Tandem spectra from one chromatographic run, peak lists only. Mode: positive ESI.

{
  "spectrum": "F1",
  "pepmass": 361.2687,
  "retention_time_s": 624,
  "mz_array": [226.947, 263.166, 315.154, 262.176, 361.271, 180.070, 177.081, 299.196, 165.089, 180.990, 107.085, 317.203, 295.120, 175.074, 207.098, 237.111, 343.187, 233.113, 137.083, 207.029, 245.037, 275.153, 359.200, 215.091, 261.146, 303.082, 97.060, 188.904],
  "intensity_array": [999, 766, 740, 714, 714, 649, 623, 610, 571, 558, 545, 532, 519, 506, 506, 506, 506, 493, 480, 480, 480, 480, 480, 441, 441, 441, 428, 402]
}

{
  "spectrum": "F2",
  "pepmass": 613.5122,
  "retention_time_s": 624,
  "mz_array": [613.520, 611.502, 611.457, 193.080, 227.955, 611.415, 611.916, 226.951, 610.494, 611.360, 305.241, 610.420, 139.120, 235.126, 611.329, 473.432, 576.321, 265.133, 572.562, 319.219, 481.231, 554.316, 101.063, 247.098, 333.126, 361.255, 391.340, 399.723],
  "intensity_array": [999, 344, 307, 278, 235, 225, 204, 198, 193, 172, 169, 159, 156, 153, 153, 145, 145, 140, 135, 132, 124, 124, 122, 122, 122, 122, 122, 122]
}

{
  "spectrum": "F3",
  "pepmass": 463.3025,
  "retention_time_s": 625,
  "mz_array": [463.304, 461.325, 460.424, 403.316, 461.287, 443.351, 460.307, 242.284, 461.253, 461.365, 182.159, 199.100, 239.119, 233.113, 389.257, 327.175, 321.238, 338.165, 153.094, 460.367, 185.132, 337.168, 377.193, 56.979, 419.224, 444.442, 279.186, 277.180],
  "intensity_array": [999, 438, 335, 226, 203, 182, 161, 155, 150, 145, 141, 136, 136, 131, 131, 129, 122, 120, 118, 118, 115, 115, 115, 113, 113, 113, 111, 108]
}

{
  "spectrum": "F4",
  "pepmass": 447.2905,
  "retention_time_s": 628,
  "mz_array": [447.290, 445.277, 445.351, 389.310, 350.813, 377.803, 233.124, 319.190, 349.182, 401.268, 221.148, 291.151, 113.058, 57.943, 200.120, 386.315, 219.099, 284.232, 444.319, 243.134, 358.248, 378.775, 123.036, 205.075, 264.160, 275.159, 387.280, 403.260],
  "intensity_array": [999, 336, 221, 110, 88, 88, 85, 83, 80, 77, 76, 74, 73, 71, 71, 71, 70, 70, 70, 68, 68, 68, 67, 67, 67, 67, 67, 67]
}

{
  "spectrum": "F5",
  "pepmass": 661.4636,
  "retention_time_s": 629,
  "mz_array": [661.468, 659.515, 659.448, 552.320, 657.574, 225.074, 551.324, 601.467, 495.554, 377.219, 549.340, 492.567, 599.504, 226.950, 261.184, 268.295, 602.471, 208.073, 265.142, 388.882, 491.406, 659.120, 332.198, 351.186, 625.590, 658.608, 659.582, 135.116],
  "intensity_array": [999, 280, 228, 141, 141, 138, 138, 138, 127, 112, 110, 103, 101, 100, 100, 100, 100, 94, 94, 94, 94, 94, 92, 92, 92, 90, 90, 89]
}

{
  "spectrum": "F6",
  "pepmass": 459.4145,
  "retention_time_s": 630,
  "mz_array": [459.417, 457.481, 457.402, 277.190, 193.117, 235.162, 457.335, 259.226, 457.376, 123.040, 457.291, 395.363, 443.423, 390.322, 305.258, 387.365, 151.135, 165.118, 432.378, 403.271, 456.016, 195.099, 93.081, 121.012, 272.210, 310.298, 319.282, 403.377],
  "intensity_array": [999, 660, 511, 483, 450, 433, 389, 383, 333, 328, 322, 311, 305, 300, 294, 294, 289, 289, 289, 283, 283, 278, 261, 261, 255, 255, 255, 250]
}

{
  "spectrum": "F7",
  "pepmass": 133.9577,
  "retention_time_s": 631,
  "mz_array": [121.107, 120.101, 106.082, 118.083, 119.080, 121.023, 105.072, 117.092],
  "intensity_array": [999, 565, 249, 172, 141, 131, 118, 40]
}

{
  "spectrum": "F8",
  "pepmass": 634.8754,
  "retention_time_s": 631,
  "mz_array": [226.990, 362.988, 430.986, 631.550, 631.609, 363.993, 567.507, 631.659, 244.206, 632.603, 365.061, 363.275, 107.871, 445.380, 514.450, 227.999, 294.992, 189.205, 559.722, 397.250, 462.478, 586.659, 441.256, 155.093, 565.381, 226.941, 295.205, 319.187],
  "intensity_array": [999, 561, 389, 311, 191, 186, 162, 158, 138, 135, 131, 129, 127, 124, 124, 122, 122, 120, 120, 115, 115, 115, 113, 109, 109, 107, 104, 104]
}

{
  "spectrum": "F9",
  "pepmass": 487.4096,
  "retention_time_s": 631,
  "mz_array": [487.414, 485.477, 215.159, 485.355, 447.434, 307.168, 265.163, 421.271, 335.257, 262.231, 137.077, 417.444, 305.287, 425.352, 429.337, 432.300, 445.372, 197.162, 357.336, 378.253, 207.140, 390.380, 403.199, 419.278, 431.418, 484.528, 134.002, 429.304],
  "intensity_array": [999, 970, 862, 696, 627, 617, 607, 548, 539, 529, 500, 490, 480, 460, 460, 451, 451, 441, 441, 441, 431, 431, 431, 431, 431, 431, 421, 421]
}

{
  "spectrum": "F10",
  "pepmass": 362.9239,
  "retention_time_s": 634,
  "mz_array": [361.337, 158.992, 361.280, 226.994, 303.218, 235.198, 263.261, 90.996, 231.140, 303.249, 305.298, 135.067, 233.161, 111.136, 130.083, 109.125, 181.014, 277.262, 307.231, 93.059, 137.081, 159.994, 195.132, 263.216, 122.129, 205.158, 282.935, 300.262],
  "intensity_array": [999, 821, 599, 200, 186, 178, 145, 142, 142, 142, 142, 136, 136, 134, 134, 128, 128, 128, 128, 125, 125, 125, 125, 125, 122, 122, 122, 122]
}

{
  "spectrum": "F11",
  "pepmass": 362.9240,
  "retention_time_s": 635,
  "mz_array": [361.334, 361.289, 158.992, 226.988, 275.234, 251.130, 223.129, 345.272, 293.196, 179.143, 249.159, 207.104, 207.210, 249.221, 149.158, 301.244, 347.278, 193.118, 209.116, 291.692, 137.080, 303.210, 207.167, 235.135, 305.157, 305.227, 303.275, 308.990],
  "intensity_array": [999, 787, 598, 319, 251, 217, 192, 189, 186, 166, 158, 155, 147, 147, 144, 144, 141, 133, 133, 133, 130, 130, 127, 124, 124, 124, 121, 121]
}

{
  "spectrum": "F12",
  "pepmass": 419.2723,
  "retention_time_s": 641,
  "mz_array": [419.273, 417.280, 403.331, 221.116, 401.297, 359.265, 153.012, 316.203, 193.082, 293.180, 362.249, 261.193, 299.174, 264.125, 233.094, 187.111, 279.164, 357.196, 163.080, 110.106, 249.179, 171.062, 190.129, 240.139, 277.097, 362.229, 363.168, 207.146],
  "intensity_array": [999, 272, 186, 184, 179, 157, 142, 132, 130, 130, 127, 125, 122, 118, 115, 113, 110, 110, 108, 105, 105, 103, 103, 103, 103, 103, 103, 100]
}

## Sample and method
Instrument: maXis
Setting: coral reef ARMS plate
Material: filtrate of organisms from ARMS plate
Data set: Indonesian Coral Reef ARMS
Tags: SILAC, Yeast
